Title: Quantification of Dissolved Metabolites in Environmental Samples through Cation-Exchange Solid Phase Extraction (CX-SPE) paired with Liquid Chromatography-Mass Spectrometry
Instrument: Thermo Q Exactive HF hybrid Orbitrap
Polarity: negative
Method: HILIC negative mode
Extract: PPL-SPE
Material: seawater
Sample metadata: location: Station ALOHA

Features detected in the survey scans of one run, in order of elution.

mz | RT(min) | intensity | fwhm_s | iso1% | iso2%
179.057 | 7.87 | 2.0e5 | 4 | - | -
225.089 | 7.87 | 2.0e5 | 4 | - | -
133.040 | 7.87 | 1.7e5 | 6 | - | -
216.089 | 7.87 | 1.7e5 | 6 | - | -
160.051 | 7.87 | 1.6e5 | 6 | - | -
161.046 | 7.87 | 1.6e5 | 6 | - | -
158.072 | 7.87 | 1.4e5 | 7 | - | -
191.094 | 7.87 | 1.3e5 | 5 | - | -
174.078 | 7.87 | 1.3e5 | 6 | - | -
160.062 | 7.87 | 1.1e5 | 5 | - | -
178.062 | 7.87 | 1.1e5 | 6 | - | -
174.067 | 7.87 | 1.1e5 | 5 | - | -
228.089 | 7.87 | 1.1e5 | 10 | - | -
141.001 | 7.87 | 1.1e5 | 20 | - | -
188.094 | 7.87 | 1.1e5 | 5 | - | -
204.089 | 7.87 | 1.1e5 | 9 | - | -
158.046 | 7.87 | 1.1e5 | 5 | - | -
230.105 | 7.87 | 1.0e5 | 7 | - | -
156.056 | 7.87 | 1.0e5 | 10 | - | -
217.073 | 7.87 | 1.0e5 | 7 | - | -
237.089 | 7.87 | 9.5e4 | 10 | - | -
255.100 | 7.87 | 9.4e4 | 5 | - | -
243.100 | 7.87 | 9.0e4 | 6 | - | -
200.057 | 7.87 | 9.0e4 | 4 | - | -
211.074 | 7.87 | 8.9e4 | 8 | - | -
151.062 | 7.87 | 8.7e4 | 8 | - | -
241.084 | 7.87 | 8.2e4 | 5 | - | -
242.105 | 7.87 | 7.9e4 | 6 | - | -
244.084 | 7.87 | 7.6e4 | 7 | - | -
218.105 | 7.87 | 7.5e4 | 10 | - | -
229.084 | 7.87 | 7.3e4 | 7 | - | -
149.083 | 7.87 | 6.6e4 | 8 | - | -
252.101 | 7.87 | 6.4e4 | 7 | - | -
158.035 | 7.87 | 6.3e4 | 9 | - | -
253.084 | 7.87 | 6.3e4 | 5 | - | -
226.073 | 7.87 | 6.1e4 | 11 | - | -
166.957 | 7.87 | 6.1e4 | 65 | - | -
155.035 | 7.87 | 5.5e4 | 8 | - | -
141.066 | 7.87 | 5.1e4 | 10 | - | -
93.018 | 7.87 | 4.9e4 | 7 | - | -
176.046 | 7.87 | 4.6e4 | 10 | - | -
339.146 | 7.87 | 4.4e4 | 14 | - | -
99.044 | 7.87 | 3.9e4 | 35 | - | -
365.125 | 7.87 | 3.8e4 | 64 | - | -
272.019 | 7.88 | 1.2e5 | 248 | - | -
156.944 | 7.88 | 7.4e4 | 61 | - | -
351.145 | 7.88 | 3.9e4 | 25 | - | -
177.041 | 7.90 | 4.7e4 | 10 | - | -
283.119 | 7.90 | 3.7e4 | 14 | - | -
257.940 | 7.92 | 1.0e5 | 55 | - | -
197.020 | 7.92 | 5.6e4 | 14 | - | -
259.937 | 7.92 | 3.8e4 | 22 | - | -
286.913 | 7.93 | 2.1e5 | 59 | - | -
210.932 | 7.93 | 1.7e5 | 75 | - | -
174.954 | 7.93 | 1.6e5 | 61 | - | -
164.035 | 7.93 | 7.9e4 | 60 | - | -
233.924 | 7.93 | 5.5e4 | 41 | - | -
348.870 | 7.93 | 4.8e4 | 36 | - | -
93.019 | 7.93 | 4.3e4 | 10 | - | -
234.922 | 7.93 | 3.9e4 | 22 | - | -
173.957 | 7.95 | 2.2e5 | 64 | 18 | -
155.946 | 7.95 | 1.1e5 | 61 | - | -
61.003 | 7.95 | 1.1e5 | 9 | - | -
288.910 | 7.95 | 1.0e5 | 12 | - | -
241.072 | 7.95 | 4.9e4 | 26 | - | -
123.901 | 7.98 | 1.1e5 | 84 | - | -
96.969 | 7.98 | 5.6e4 | 14 | - | -
93.045 | 8.00 | 8.7e4 | 15 | - | -
194.906 | 8.00 | 7.8e4 | 54 | - | -
146.965 | 8.00 | 7.3e4 | 21 | - | -
313.932 | 8.00 | 6.9e4 | 26 | - | -
310.903 | 8.00 | 5.9e4 | 35 | - | -
292.892 | 8.00 | 4.9e4 | 35 | - | -
122.035 | 8.01 | 1.6e5 | 6 | - | -
74.993 | 8.01 | 3.8e4 | 11 | - | -
162.960 | 8.03 | 6.6e4 | 11 | - | -
271.083 | 8.03 | 4.3e4 | 11 | - | -
419.187 | 8.04 | 4.8e4 | 23 | - | -
94.931 | 8.04 | 3.9e4 | 14 | - | -
322.839 | 8.06 | 1.1e5 | 8 | - | -
288.059 | 8.06 | 6.4e4 | 83 | - | -
165.019 | 8.06 | 6.1e4 | 57 | - | -
212.016 | 8.06 | 4.8e4 | 13 | - | -
324.837 | 8.07 | 5.1e4 | 11 | - | -
163.896 | 8.07 | 4.9e4 | 4 | - | -
229.003 | 8.07 | 4.1e4 | 15 | - | -
257.103 | 8.07 | 3.9e4 | 12 | - | -
257.734 | 8.09 | 7.6e4 | 7 | - | -
259.732 | 8.09 | 6.2e4 | 7 | - | -
176.817 | 8.11 | 4.0e4 | 5 | - | -
410.838 | 8.12 | 7.6e4 | 8 | - | -
61.036 | 8.12 | 7.0e4 | 41 | - | -
178.815 | 8.12 | 6.4e4 | 10 | - | -
320.841 | 8.12 | 5.9e4 | 11 | - | -
312.852 | 8.12 | 5.2e4 | 7 | - | -
200.094 | 8.14 | 2.5e5 | 6 | - | -
135.067 | 8.14 | 2.2e5 | 5 | - | -
179.057 | 8.14 | 1.8e5 | 5 | - | -
225.089 | 8.14 | 1.8e5 | 5 | - | -
134.072 | 8.14 | 1.7e5 | 7 | - | -
160.062 | 8.14 | 1.4e5 | 5 | - | -
174.067 | 8.14 | 9.6e4 | 8 | - | -
104.024 | 8.14 | 9.3e4 | 5 | - | -
188.058 | 8.14 | 9.2e4 | 7 | - | -
188.094 | 8.14 | 9.0e4 | 12 | - | -
226.761 | 8.14 | 8.6e4 | 5 | - | -
211.074 | 8.14 | 8.1e4 | 21 | - | -
237.090 | 8.14 | 7.8e4 | 8 | - | -
172.071 | 8.14 | 4.6e4 | 8 | - | -
223.074 | 8.14 | 3.9e4 | 7 | - | -
80.011 | 8.15 | 1.9e5 | 292 | - | -
408.840 | 8.15 | 8.2e4 | 7 | - | -
334.857 | 8.15 | 7.8e4 | 6 | - | -
144.975 | 8.15 | 5.2e4 | 43 | - | -
325.130 | 8.15 | 4.0e4 | 58 | - | -
214.080 | 8.17 | 1.7e5 | 124 | - | -
355.141 | 8.17 | 4.8e4 | 10 | - | -
218.105 | 8.17 | 4.6e4 | 8 | - | -
147.019 | 8.17 | 4.6e4 | 146 | - | -
116.959 | 8.17 | 4.0e4 | 52 | - | -
61.002 | 8.18 | 1.6e5 | 7 | - | -
149.046 | 8.18 | 1.5e5 | 7 | - | -
167.851 | 8.18 | 8.8e4 | 27 | - | -
189.066 | 8.18 | 5.2e4 | 7 | - | -
61.010 | 8.18 | 5.2e4 | 10 | - | -
61.010 | 8.18 | 4.2e4 | 7 | - | -
108.019 | 8.20 | 2.2e5 | 4 | - | -
138.066 | 8.20 | 2.1e5 | 11 | - | -
165.078 | 8.20 | 1.3e5 | 5 | - | -
135.030 | 8.20 | 8.6e4 | 16 | - | -
212.018 | 8.20 | 6.0e4 | 69 | - | -
84.044 | 8.20 | 5.5e4 | 11 | - | -
117.045 | 8.20 | 4.9e4 | 14 | - | -
137.046 | 8.20 | 4.9e4 | 14 | - | -
127.050 | 8.21 | 7.6e4 | 64 | - | -
283.629 | 8.21 | 5.5e4 | 409 | - | -
113.060 | 8.21 | 4.0e4 | 15 | - | -
91.039 | 8.21 | 3.7e4 | 31 | - | -
256.879 | 8.23 | 1.3e5 | 26 | - | -
169.849 | 8.23 | 1.3e5 | 27 | - | -
227.430 | 8.23 | 7.0e4 | 11 | - | -
281.249 | 8.23 | 6.7e4 | 53 | - | -
353.125 | 8.23 | 5.7e4 | 22 | - | -
78.737 | 8.23 | 4.9e4 | 6 | - | -
315.109 | 8.23 | 4.1e4 | 4 | - | -
162.840 | 8.25 | 1.9e5 | 14 | - | -
80.929 | 8.25 | 1.1e5 | 7 | - | -
61.115 | 8.26 | 2.1e5 | 23 | - | -
176.904 | 8.26 | 6.5e4 | 16 | - | -
79.099 | 8.26 | 5.8e4 | 18 | - | -
323.115 | 8.26 | 4.9e4 | 17 | - | -
292.005 | 8.28 | 2.8e5 | 19 | - | -
180.842 | 8.28 | 1.5e5 | 12 | - | -
269.961 | 8.28 | 1.0e5 | 22 | - | -
61.998 | 8.28 | 9.5e4 | 50 | - | -
206.163 | 8.28 | 8.9e4 | 11 | - | -
120.908 | 8.28 | 8.3e4 | 15 | - | -
152.035 | 8.28 | 6.3e4 | 18 | - | -
304.681 | 8.28 | 6.3e4 | 20 | - | -
107.037 | 8.28 | 6.0e4 | 18 | - | -
374.869 | 8.28 | 5.9e4 | 7 | - | -
313.094 | 8.28 | 5.6e4 | 23 | - | -
157.012 | 8.28 | 5.3e4 | 16 | - | -
299.114 | 8.28 | 4.9e4 | 48 | - | -
302.683 | 8.28 | 4.7e4 | 11 | - | -
383.136 | 8.28 | 4.5e4 | 6 | - | -
171.847 | 8.28 | 4.3e4 | 26 | - | -
354.878 | 8.29 | 2.4e5 | 15 | - | -
158.844 | 8.29 | 1.9e5 | 14 | - | -
267.963 | 8.29 | 1.2e5 | 20 | - | -
96.911 | 8.29 | 1.2e5 | 10 | - | -
376.867 | 8.29 | 7.8e4 | 7 | - | -
100.003 | 8.29 | 6.8e4 | 22 | - | -
227.433 | 8.29 | 6.6e4 | 14 | - | -
397.115 | 8.29 | 5.1e4 | 6 | - | -
61.017 | 8.31 | 2.3e5 | 14 | - | -
178.844 | 8.31 | 1.6e5 | 13 | - | -
61.017 | 8.31 | 1.6e5 | 11 | - | -
76.987 | 8.31 | 9.7e4 | 13 | - | -
118.910 | 8.31 | 8.0e4 | 24 | - | -
108.045 | 8.31 | 5.2e4 | 33 | - | -
351.109 | 8.31 | 5.0e4 | 8 | - | -
309.099 | 8.31 | 4.0e4 | 9 | - | -
360.872 | 8.32 | 2.5e5 | 14 | - | -
80.929 | 8.32 | 1.4e5 | 7 | - | -
168.058 | 8.32 | 1.3e5 | 176 | - | -
80.903 | 8.32 | 1.3e5 | 8 | - | -
78.931 | 8.32 | 1.2e5 | 15 | - | -
271.083 | 8.32 | 6.6e4 | 19 | - | -
255.088 | 8.32 | 4.4e4 | 22 | - | -
146.072 | 8.34 | 2.3e5 | 6 | - | -
144.056 | 8.34 | 2.2e5 | 5 | - | -
172.062 | 8.34 | 2.2e5 | 6 | - | -
220.767 | 8.34 | 1.9e5 | 18 | - | -
121.040 | 8.34 | 1.8e5 | 7 | - | -
160.051 | 8.34 | 1.7e5 | 7 | - | -
156.056 | 8.34 | 1.5e5 | 3 | - | -
158.072 | 8.34 | 1.5e5 | 5 | - | -
228.089 | 8.34 | 1.5e5 | 4 | - | -
201.078 | 8.34 | 1.3e5 | 4 | - | -
161.083 | 8.34 | 1.3e5 | 7 | - | -
135.067 | 8.34 | 1.3e5 | 7 | - | -
174.078 | 8.34 | 1.2e5 | 7 | - | -
158.046 | 8.34 | 1.1e5 | 5 | - | -
174.067 | 8.34 | 1.1e5 | 5 | - | -
155.035 | 8.34 | 8.2e4 | 7 | - | -
169.053 | 8.34 | 7.7e4 | 29 | - | -
204.089 | 8.34 | 7.6e4 | 6 | - | -
226.761 | 8.34 | 7.1e4 | 8 | - | -
182.046 | 8.34 | 6.7e4 | 4 | - | -
228.070 | 8.34 | 5.7e4 | 14 | - | -
110.071 | 8.34 | 5.3e4 | 16 | - | -
115.029 | 8.34 | 5.2e4 | 5 | - | -
195.067 | 8.34 | 5.0e4 | 32 | - | -
199.061 | 8.34 | 5.0e4 | 5 | - | -
240.089 | 8.34 | 4.4e4 | 7 | - | -
392.820 | 8.35 | 1.2e5 | 18 | - | -
369.120 | 8.35 | 4.7e4 | 25 | - | -
337.130 | 8.35 | 3.7e4 | 7 | - | -
255.882 | 8.37 | 1.6e5 | 26 | - | -
299.686 | 8.37 | 1.5e5 | 20 | - | -
390.822 | 8.37 | 9.1e4 | 18 | - | -
339.109 | 8.37 | 9.0e4 | 12 | - | -
174.906 | 8.37 | 7.6e4 | 20 | - | -
212.132 | 8.37 | 6.1e4 | 24 | - | -
119.034 | 8.37 | 4.1e4 | 46 | - | -
253.884 | 8.39 | 1.4e5 | 29 | - | -
201.113 | 8.39 | 9.5e4 | 7 | - | -
61.027 | 8.39 | 7.7e4 | 12 | - | -
307.678 | 8.39 | 6.6e4 | 20 | - | -
461.131 | 8.39 | 4.4e4 | 14 | - | -
157.086 | 8.39 | 4.3e4 | 27 | - | -
311.078 | 8.39 | 3.7e4 | 11 | - | -
167.053 | 8.40 | 1.2e5 | 14 | - | -
80.902 | 8.40 | 1.1e5 | 12 | - | -
94.913 | 8.42 | 1.1e5 | 23 | - | -
171.102 | 8.42 | 4.7e4 | 21 | - | -
80.930 | 8.43 | 6.9e4 | 7 | - | -
78.931 | 8.43 | 6.4e4 | 7 | - | -
61.027 | 8.45 | 6.8e4 | 25 | - | -
108.995 | 8.45 | 3.9e4 | 41 | - | -
408.840 | 8.46 | 7.8e4 | 7 | - | -
312.852 | 8.46 | 5.1e4 | 11 | - | -
117.018 | 8.46 | 4.0e4 | 7 | - | -
61.011 | 8.46 | 3.9e4 | 8 | - | -
166.957 | 8.48 | 6.5e4 | 41 | - | -
227.429 | 8.48 | 5.1e4 | 30 | - | -
94.997 | 8.48 | 4.5e4 | 13 | - | -
410.837 | 8.49 | 6.6e4 | 8 | - | -
76.003 | 8.49 | 5.9e4 | 14 | - | -
94.963 | 8.49 | 5.7e4 | 24 | - | -
259.732 | 8.49 | 5.6e4 | 13 | - | -
314.850 | 8.49 | 5.6e4 | 8 | - | -
149.083 | 8.49 | 4.4e4 | 12 | - | -
229.063 | 8.49 | 4.2e4 | 39 | - | -
132.020 | 8.49 | 4.0e4 | 12 | - | -
97.003 | 8.49 | 3.9e4 | 7 | - | -
117.045 | 8.49 | 3.7e4 | 15 | - | -
257.734 | 8.52 | 6.4e4 | 9 | - | -
79.029 | 8.52 | 5.3e4 | 45 | - | -
158.035 | 8.52 | 4.9e4 | 40 | - | -
94.040 | 8.52 | 4.5e4 | 11 | - | -
227.105 | 8.52 | 4.0e4 | 15 | - | -
163.896 | 8.54 | 4.7e4 | 8 | - | -
165.894 | 8.54 | 4.7e4 | 15 | - | -
116.071 | 8.54 | 4.1e4 | 5 | - | -
257.090 | 8.54 | 3.7e4 | 4 | - | -
90.009 | 8.56 | 2.8e5 | 17 | - | -
122.035 | 8.56 | 2.5e5 | 15 | - | -
190.073 | 8.56 | 1.9e5 | 10 | - | -
89.013 | 8.56 | 1.5e5 | 26 | - | -
237.090 | 8.56 | 8.3e4 | 5 | - | -
158.072 | 8.56 | 7.7e4 | 23 | - | -
178.815 | 8.56 | 6.9e4 | 8 | - | -
201.089 | 8.56 | 6.0e4 | 11 | - | -
199.074 | 8.56 | 5.7e4 | 17 | - | -
229.084 | 8.56 | 5.4e4 | 14 | - | -
240.089 | 8.56 | 5.4e4 | 12 | - | -
255.100 | 8.56 | 5.1e4 | 43 | - | -
211.074 | 8.56 | 4.9e4 | 25 | - | -
241.084 | 8.56 | 4.9e4 | 29 | - | -
147.056 | 8.56 | 4.7e4 | 8 | - | -
180.078 | 8.56 | 4.3e4 | 17 | - | -
172.070 | 8.56 | 4.3e4 | 9 | - | -
94.996 | 8.57 | 5.1e4 | 52 | - | -
123.067 | 8.57 | 4.8e4 | 16 | - | -
90.970 | 8.57 | 4.7e4 | 40 | - | -
134.972 | 8.59 | 6.1e4 | 59 | - | -
226.073 | 8.59 | 3.9e4 | 14 | - | -
169.052 | 8.60 | 5.1e4 | 13 | - | -
164.035 | 8.62 | 5.4e4 | 34 | - | -
136.991 | 8.62 | 5.3e4 | 59 | - | -
322.839 | 8.62 | 4.4e4 | 7 | - | -
366.036 | 8.62 | 3.9e4 | 6 | - | -
357.120 | 8.62 | 3.7e4 | 19 | - | -
119.061 | 8.63 | 1.0e5 | 25 | - | -
228.070 | 8.63 | 4.3e4 | 11 | - | -
251.106 | 8.63 | 3.9e4 | 11 | - | -
239.140 | 8.65 | 9.1e4 | 46 | - | -
355.099 | 8.65 | 7.1e4 | 25 | - | -
140.985 | 8.65 | 5.0e4 | 69 | - | -
337.907 | 8.67 | 1.2e5 | 33 | - | -
116.928 | 8.67 | 8.2e4 | 31 | - | -
162.959 | 8.67 | 7.0e4 | 37 | - | -
238.128 | 8.68 | 4.8e4 | 17 | - | -
405.189 | 8.68 | 4.8e4 | 16 | - | -
473.284 | 8.68 | 4.6e4 | 41 | - | -
61.017 | 8.70 | 1.5e5 | 9 | - | -
144.975 | 8.70 | 5.1e4 | 43 | - | -
194.906 | 8.71 | 7.1e4 | 28 | - | -
313.932 | 8.71 | 6.7e4 | 29 | - | -
212.876 | 8.71 | 4.9e4 | 11 | - | -
211.279 | 8.71 | 4.7e4 | 12 | - | -
174.954 | 8.73 | 1.9e5 | 26 | - | -
153.039 | 8.73 | 1.2e5 | 10 | - | -
156.944 | 8.73 | 9.2e4 | 27 | - | -
159.030 | 8.73 | 5.3e4 | 42 | - | -
122.071 | 8.73 | 5.1e4 | 41 | - | -
115.050 | 8.73 | 5.0e4 | 15 | - | -
228.932 | 8.73 | 4.6e4 | 24 | - | -
184.109 | 8.73 | 4.4e4 | 20 | - | -
121.059 | 8.73 | 3.9e4 | 23 | - | -
256.087 | 8.74 | 2.6e5 | 114 | - | -
272.019 | 8.74 | 1.1e5 | 34 | - | -
312.012 | 8.74 | 7.7e4 | 28 | - | -
203.057 | 8.74 | 5.0e4 | 30 | - | -
115.014 | 8.74 | 4.0e4 | 7 | - | -
397.151 | 8.74 | 3.8e4 | 11 | - | -
125.899 | 8.76 | 5.2e4 | 22 | - | -
258.922 | 8.76 | 4.8e4 | 30 | - | -
177.041 | 8.76 | 4.1e4 | 35 | - | -
155.946 | 8.78 | 1.7e5 | 26 | - | -
188.939 | 8.78 | 7.2e4 | 31 | - | -
61.009 | 8.78 | 4.1e4 | 19 | - | -
409.151 | 8.78 | 3.9e4 | 5 | - | -
122.035 | 8.79 | 2.3e5 | 11 | - | -
167.053 | 8.79 | 1.1e5 | 29 | - | -
146.035 | 8.79 | 1.1e5 | 23 | - | -
339.905 | 8.79 | 6.6e4 | 34 | - | -
109.051 | 8.79 | 4.9e4 | 10 | - | -
178.054 | 8.79 | 4.9e4 | 29 | - | -
118.050 | 8.79 | 4.3e4 | 28 | - | -
182.058 | 8.79 | 4.3e4 | 15 | - | -
149.083 | 8.79 | 3.9e4 | 7 | - | -
78.966 | 8.81 | 2.6e5 | 437 | - | -
122.967 | 8.81 | 1.7e5 | 130 | - | -
235.954 | 8.81 | 1.2e5 | 28 | - | -
243.100 | 8.81 | 8.0e4 | 9 | - | -
191.094 | 8.81 | 7.6e4 | 10 | - | -
76.987 | 8.81 | 6.5e4 | 8 | - | -
136.936 | 8.81 | 6.0e4 | 33 | - | -
92.032 | 8.81 | 5.1e4 | 38 | - | -
135.019 | 8.81 | 4.8e4 | 22 | - | -
378.146 | 8.81 | 4.2e4 | 23 | - | -
116.959 | 8.81 | 4.2e4 | 42 | - | -
223.074 | 8.81 | 4.2e4 | 36 | - | -
61.027 | 8.82 | 6.3e4 | 19 | - | -
135.030 | 8.84 | 5.2e4 | 14 | - | -
194.940 | 8.85 | 8.7e4 | 32 | - | -
146.965 | 8.85 | 6.5e4 | 24 | - | -
310.903 | 8.87 | 8.3e4 | 19 | - | -
292.892 | 8.87 | 7.3e4 | 30 | - | -
122.035 | 8.89 | 1.8e5 | 4 | - | -
78.973 | 8.89 | 4.8e4 | 40 | - | -
260.078 | 8.89 | 3.7e4 | 6 | - | -
238.128 | 8.92 | 4.3e4 | 4 | - | -
125.899 | 8.93 | 7.3e4 | 16 | - | -
348.870 | 8.93 | 6.9e4 | 31 | - | -
61.003 | 8.93 | 5.5e4 | 13 | - | -
123.901 | 8.95 | 1.5e5 | 36 | - | -
212.132 | 8.95 | 4.9e4 | 44 | - | -
346.872 | 8.96 | 8.9e4 | 34 | - | -
94.997 | 8.96 | 5.7e4 | 25 | - | -
228.070 | 8.96 | 4.2e4 | 13 | - | -
165.040 | 8.98 | 4.3e4 | 35 | - | -
122.035 | 9.00 | 2.8e5 | 4 | - | -
61.017 | 9.00 | 2.8e5 | 7 | - | -
61.036 | 9.00 | 6.4e4 | 34 | - | -
76.003 | 9.00 | 4.6e4 | 18 | - | -
290.907 | 9.00 | 4.0e4 | 16 | - | -
207.050 | 9.00 | 3.9e4 | 27 | - | -
157.012 | 9.00 | 3.8e4 | 45 | - | -
134.072 | 9.01 | 1.2e5 | 39 | - | -
268.902 | 9.01 | 9.1e4 | 14 | - | -
115.029 | 9.01 | 6.2e4 | 29 | - | -
205.073 | 9.01 | 5.5e4 | 42 | - | -
211.912 | 9.01 | 5.1e4 | 8 | - | -
95.060 | 9.01 | 4.6e4 | 8 | - | -
131.043 | 9.01 | 4.3e4 | 11 | - | -
97.003 | 9.01 | 3.9e4 | 8 | - | -
132.020 | 9.01 | 3.8e4 | 8 | - | -
95.028 | 9.01 | 3.7e4 | 6 | - | -
364.890 | 9.04 | 9.1e4 | 11 | - | -
366.887 | 9.04 | 4.6e4 | 8 | - | -
94.963 | 9.04 | 4.4e4 | 6 | - | -
224.013 | 9.06 | 2.3e5 | 24 | - | -
287.912 | 9.07 | 1.6e5 | 17 | - | -
61.002 | 9.09 | 1.1e5 | 8 | - | -
226.010 | 9.09 | 7.9e4 | 21 | - | -
167.053 | 9.09 | 7.9e4 | 19 | - | -
